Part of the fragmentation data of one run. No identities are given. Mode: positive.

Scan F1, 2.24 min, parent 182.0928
97.9685   0.24
131.9754   0.22
159.9705   0.29
177.9831   0.14
182.0894   1.00

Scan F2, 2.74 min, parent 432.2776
133.0978   0.12
173.1661   0.24
177.1107   0.33
178.1160   0.23
221.1416   0.11
223.0357   0.10
302.3704   0.15
328.1772   0.05
370.0829   0.07
371.2352   0.09
371.3328   0.05
374.9972   0.10
415.2567   1.00
416.2613   0.25

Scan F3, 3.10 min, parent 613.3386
210.0936   0.13
212.0662   0.39
264.0403   0.39
284.1343   0.39
291.0782   0.43
303.0533   1.00
373.1594   0.34
385.9004   0.25
441.9627   0.15
465.1117   0.22
508.1079   0.35
584.1599   0.23
593.3772   0.20
611.2977   0.39

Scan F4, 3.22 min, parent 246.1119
124.0865   0.06
125.0347   0.05
165.0871   0.05
175.9659   0.02
205.0162   0.05
210.1648   0.05
229.0713   0.06
229.1312   0.06
246.1105   1.00

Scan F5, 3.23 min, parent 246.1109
175.0382   0.11
181.0079   0.01
219.1591   0.05
226.0340   0.07
243.0182   0.03
246.1096   1.00

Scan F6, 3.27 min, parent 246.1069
111.0810   0.04
116.0511   0.04
117.0494   0.03
148.1254   0.03
175.0302   0.04
176.9982   0.04
181.1282   0.05
207.0156   0.04
224.9354   0.03
225.0503   0.03
246.1107   1.00

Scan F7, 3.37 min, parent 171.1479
102.9687   0.14
130.0584   0.15
171.1471   1.00

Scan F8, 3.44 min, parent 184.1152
89.0412   0.15
97.9689   0.14
125.0610   0.07
127.0978   0.18
131.9730   0.10
145.1066   0.15
159.9703   0.44
161.0956   0.52
162.0029   0.15
162.0965   0.19
167.0799   0.14
167.0978   0.10
177.9741   0.09
184.1130   1.00

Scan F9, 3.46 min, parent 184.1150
95.0869   0.29
131.9746   0.15
143.0881   0.08
145.1103   0.18
159.9696   0.12
161.0943   0.68
162.1061   0.05
163.1132   0.16
165.0886   0.20
172.9910   0.24
176.0017   0.11
179.1110   0.19
184.1166   1.00

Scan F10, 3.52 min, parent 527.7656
95.0850   0.15
97.0324   0.14
109.1004   0.12
115.0405   0.34
125.1000   0.13
127.0357   0.10
134.0542   0.17
142.1301   0.14
151.0596   0.11
163.0652   0.15
164.0676   0.16
175.1511   0.12
177.1170   0.14
193.1087   0.10
217.0770   0.11
232.9700   0.14
255.2130   0.39
259.0812   0.44
273.2206   0.22
277.0952   0.15
278.1034   0.11
283.1715   0.14
289.0946   0.10
295.1023   1.00
296.1082   0.13
314.2508   0.11
325.1159   0.48
333.0820   0.14
351.1644   0.11
389.3134   0.13
414.3361   0.57
415.3506   0.19
458.7097   0.15
479.1509   0.21
508.2247   0.10
527.7654   0.81

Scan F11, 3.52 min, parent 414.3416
109.0693   0.16
135.1093   0.07
161.1360   0.09
162.0864   0.11
203.0578   0.09
206.1539   0.13
213.1647   0.11
230.0782   0.12
255.2148   0.34
266.1151   0.02
273.2131   0.07
304.1935   0.06
330.0935   0.14
337.1606   0.12
349.2929   0.10
396.3216   0.08
399.0735   0.04
408.8995   0.06
412.6737   0.06
414.3380   1.00

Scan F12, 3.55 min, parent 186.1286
95.0848   0.13
115.0564   0.10
125.9798   0.04
127.0938   0.14
128.9465   0.14
163.1125   0.51
165.1090   0.15
181.1254   0.56
186.1265   1.00

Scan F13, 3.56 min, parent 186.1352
107.0862   0.19
125.0327   0.17
163.1166   1.00
163.1666   0.13
180.0160   0.21
181.0743   0.13
181.1254   0.97

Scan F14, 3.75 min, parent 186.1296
79.0194   0.17
93.0374   0.16
127.0978   0.08
129.0594   0.07
145.1044   0.22
163.1154   1.00
164.1199   0.03
173.2009   0.06
181.1255   0.32
182.1282   0.17
186.1302   0.94

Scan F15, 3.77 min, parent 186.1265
75.0324   0.09
113.0897   0.10
127.0941   0.16
135.0846   0.06
143.9914   0.12
145.0997   0.16
162.0059   0.11
163.1158   1.00
165.1558   0.03
181.1284   0.26
182.1330   0.06
186.1298   0.49

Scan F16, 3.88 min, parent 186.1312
75.0257   0.19
103.0576   0.11
127.0955   0.20
145.1020   0.21
146.0994   0.11
163.1146   1.00
164.1185   0.20
179.9882   0.08
180.1098   0.11
181.1250   0.43
181.9602   0.10
186.1294   0.96

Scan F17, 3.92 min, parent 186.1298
80.0222   0.03
93.0272   0.02
96.0096   0.06
128.0971   0.06
145.1037   0.18
158.0908   0.07
163.1155   1.00
164.1180   0.15
181.1275   0.36
182.1243   0.05
186.1306   0.72

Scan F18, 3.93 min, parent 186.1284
89.0423   0.12
99.0574   0.07
116.0551   0.10
127.0906   0.15
129.1512   0.03
145.1058   0.17
151.1489   0.09
161.9711   0.08
162.0004   0.02
162.0953   0.04
163.1165   1.00
164.1134   0.07
165.1099   0.11
177.1253   0.08
181.0510   0.06
181.1239   0.67
182.1326   0.07

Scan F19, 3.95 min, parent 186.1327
107.0524   0.02
127.0951   0.14
145.1085   0.16
163.1152   1.00
164.1165   0.17
164.2057   0.01
179.9813   0.05
181.1245   0.27
182.1325   0.07
186.1304   0.71

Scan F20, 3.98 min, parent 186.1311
89.0409   0.12
99.0594   0.04
107.0574   0.06
109.0670   0.05
127.1001   0.07
145.0984   0.18
163.1149   0.86
164.1232   0.08
164.2073   0.02
177.0202   0.05
180.0150   0.05
181.1252   0.33
182.1315   0.09
183.1143   0.03
186.1319   1.00

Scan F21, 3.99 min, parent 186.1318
75.0249   0.03
77.0017   0.04
83.0846   0.03
97.9898   0.03
99.0601   0.03
122.0708   0.02
127.0969   0.04
139.1137   0.04
145.1054   0.04
146.0772   0.01
146.1128   0.04
163.1144   1.00
164.1200   0.06
165.1193   0.04
181.1252   0.31
182.0773   0.02
186.1308   0.63

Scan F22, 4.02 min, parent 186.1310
79.0166   0.05
83.0851   0.05
93.0380   0.04
97.0449   0.06
127.0880   0.04
143.9950   0.10
145.1002   0.04
146.1026   0.03
161.1039   0.04
163.1154   1.00
164.1173   0.03
168.1174   0.05
179.9644   0.05
181.0162   0.06
181.1242   0.45
182.1301   0.10
186.1318   0.90

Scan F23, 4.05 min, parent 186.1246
78.0071   0.13
121.0554   0.04
127.0937   0.36
131.0552   0.11
145.1048   0.34
162.9467   0.03
163.1134   1.00
164.1165   0.46
167.1394   0.10
169.0854   0.12
180.0184   0.06
181.1262   0.62
182.1254   0.10

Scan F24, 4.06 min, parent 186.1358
75.0266   0.04
93.0378   0.09
111.0831   0.07
121.0716   0.05
125.0287   0.03
127.0901   0.03
145.1022   0.04
146.1099   0.05
161.9092   0.02
163.1146   1.00
163.1711   0.02
164.1149   0.19
181.1249   0.34
182.1261   0.05

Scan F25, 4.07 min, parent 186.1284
79.0216   0.06
84.9605   0.05
85.0476   0.02
95.0182   0.07
99.0676   0.06
99.9700   0.03
121.0643   0.04
122.0680   0.06
124.0845   0.05
127.0946   0.12
143.0885   0.05
145.1062   0.14
145.9290   0.04
163.1152   1.00
164.1155   0.14
165.1088   0.06
167.1072   0.05
180.1105   0.04
181.1298   0.42
182.1271   0.03
186.1308   1.00

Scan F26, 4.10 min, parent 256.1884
194.9481   0.13
210.1830   0.16
221.1534   0.05
237.0921   0.12
238.1821   1.00
256.1919   0.94

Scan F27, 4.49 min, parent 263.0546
174.0896   0.16
227.1384   0.10
245.0829   0.15
261.2681   0.09
263.0582   1.00

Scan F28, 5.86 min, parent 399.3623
97.9951   0.09
112.1219   0.08
180.8835   0.05
209.1125   0.07
234.1205   0.05
254.0541   0.06
296.2948   1.00
297.1204   0.04
297.3035   0.24
357.1471   0.14
358.1518   0.05
359.1510   0.08
379.3153   0.07
397.3207   0.03

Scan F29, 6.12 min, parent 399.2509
98.9822   0.08
101.0946   0.06
119.0867   0.12
128.0864   0.12
199.0743   0.65
200.0846   0.11
212.0450   0.11
254.0869   0.11
296.3006   0.09
299.1670   0.44
300.1743   0.07
301.0151   0.07
345.2184   0.11
352.0989   0.07
399.2464   1.00

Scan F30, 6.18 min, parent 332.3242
91.0529   0.71
218.0438   0.28
229.1575   0.36
240.2644   1.00
330.1386   0.24

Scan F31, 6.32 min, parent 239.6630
151.0900   0.60
165.1042   0.47
165.1244   0.34
177.0166   0.39
205.1993   0.65
210.9864   0.36
218.1436   1.00
225.0748   0.48
230.1085   0.47
235.1230   0.29

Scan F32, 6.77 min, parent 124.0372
123.0815   0.17
124.0357   0.27
124.0866   1.00

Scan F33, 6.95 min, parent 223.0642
179.1074   0.04
190.9996   0.08
196.9738   0.06
198.9781   0.06
205.1151   0.07
207.0323   0.15
208.0368   0.06
209.0113   0.07
223.0638   1.00

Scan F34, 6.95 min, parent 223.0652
149.0190   0.11
164.1017   0.08
191.0010   0.19
200.9717   0.12
207.0434   0.14
208.0245   0.13
209.0099   0.19
212.0195   0.13
223.0653   1.00

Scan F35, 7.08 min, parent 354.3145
95.0148   0.05
117.0711   0.07
118.0361   0.07
131.0844   0.04
132.0893   0.04
211.0402   0.05
227.0632   0.03
232.2151   0.05
236.1351   0.03
237.2129   0.02
251.2727   0.04
253.2871   0.06
257.2361   0.05
285.0187   0.09
295.1867   0.05
295.2194   0.07
295.2900   0.05
303.0195   0.08
313.2914   0.26
314.1247   0.02
314.2916   0.07
314.7992   0.03
329.2909   0.05
331.3028   1.00
331.7457   0.01
332.0255   0.01
332.1376   0.03
332.3079   0.39
333.3127   0.09
336.2644   0.05
339.2178   0.05
349.2733   0.07
350.2885   0.05
350.3159   0.05
354.3171   0.46

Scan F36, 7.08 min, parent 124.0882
107.0597   0.05
124.0866   1.00

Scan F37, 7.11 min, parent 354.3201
79.0197   0.10
89.0427   0.07
95.0173   0.18
99.0632   0.11
99.1158   0.08
117.0713   0.08
141.0960   0.08
147.0834   0.06
167.1098   0.07
211.0409   0.05
245.2224   0.07
252.0774   0.05
253.2832   0.06
285.0296   0.04
295.1846   0.07
303.0165   0.02
313.2927   0.27
315.2960   0.09
324.9165   0.07
329.2859   0.05
331.3030   1.00
331.7203   0.02
332.3041   0.39
333.2930   0.07
336.3575   0.02
338.3412   0.12
349.2628   0.05
349.3168   0.11
349.4158   0.04
350.3123   0.08
354.3195   0.85

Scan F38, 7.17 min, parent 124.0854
123.0866   0.09
124.0344   0.19
124.0561   0.08
124.0864   1.00

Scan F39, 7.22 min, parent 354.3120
97.0513   0.05
99.0632   0.13
111.1140   0.04
115.0553   0.03
129.0731   0.03
131.0938   0.06
146.1082   0.05
153.0889   0.04
158.9654   0.04
194.2022   0.06
229.1964   0.05
230.1424   0.03
277.7760   0.02
293.2672   0.04
301.2533   0.04
313.2932   0.10
314.2905   0.03
315.2850   0.05
315.3527   0.06
320.2952   0.03
331.0440   0.03
331.3030   1.00
332.0006   0.03
332.3080   0.26
332.9636   0.01
333.3016   0.03
349.3060   0.10

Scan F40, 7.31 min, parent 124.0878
123.0889   0.05
124.0383   0.28
124.0870   1.00
124.5865   0.02

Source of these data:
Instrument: maXis
Study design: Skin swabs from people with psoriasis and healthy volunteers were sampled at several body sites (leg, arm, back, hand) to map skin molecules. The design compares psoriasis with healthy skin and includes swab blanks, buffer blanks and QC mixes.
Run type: blank
Data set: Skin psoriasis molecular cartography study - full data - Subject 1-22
